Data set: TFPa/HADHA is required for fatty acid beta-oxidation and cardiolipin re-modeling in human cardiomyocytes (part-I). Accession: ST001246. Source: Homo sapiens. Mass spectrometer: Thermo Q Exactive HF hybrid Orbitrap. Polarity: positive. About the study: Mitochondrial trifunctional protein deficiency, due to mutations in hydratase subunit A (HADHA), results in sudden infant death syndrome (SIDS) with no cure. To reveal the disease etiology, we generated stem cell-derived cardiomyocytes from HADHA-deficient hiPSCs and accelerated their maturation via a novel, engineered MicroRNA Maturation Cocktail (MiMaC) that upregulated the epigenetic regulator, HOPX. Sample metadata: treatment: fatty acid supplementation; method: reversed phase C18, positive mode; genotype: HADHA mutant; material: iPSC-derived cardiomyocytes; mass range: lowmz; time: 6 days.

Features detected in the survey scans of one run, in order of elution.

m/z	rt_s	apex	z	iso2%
122.6040	332	2.2e5	-	-
783.5714	332	1.1e6	-	-
728.6038	332	1.0e6	1	-
758.5679	332	6.5e5	-	-
574.5183	332	3.6e5	-	-
842.5870	333	5.0e5	-	-
830.6362	333	4.0e5	-	-
783.6071	333	2.4e5	-	-
203.4064	333	1.7e5	-	-
212.0738	333	4.6e5	-	-
577.5189	334	5.7e5	1	-
908.6199	334	4.1e5	-	-
203.1559	334	2.7e5	-	-
740.5193	334	1.5e6	1	-
998.2876	334	1.4e6	1	86
834.5981	334	9.1e5	1	-
281.1650	334	5.8e5	-	-
631.5656	334	4.7e5	-	-
179.6313	334	4.2e5	-	-
774.5398	334	2.1e5	-	-
179.8824	334	1.6e5	-	-
217.0886	334	7.1e5	-	-
164.1362	334	5.4e5	-	-
135.0836	334	4.9e5	-	-
325.2202	334	4.4e5	-	-
179.6359	334	3.3e5	-	-
756.5504	334	2.9e5	-	-
746.6250	335	1.2e6	1	-
610.1837	335	1.2e6	1	34
130.1612	335	3.0e5	-	-
152.0472	335	2.5e5	-	-
798.5955	336	1.6e6	1	14
236.1674	336	6.0e5	-	-
546.5242	336	3.7e5	-	-
722.5854	336	2.0e5	-	-
758.6045	336	2.0e5	-	-
829.6786	337	1.7e6	1	-
564.5347	337	1.3e6	1	-
809.6518	337	7.8e5	1	-
179.6401	337	6.7e5	-	-
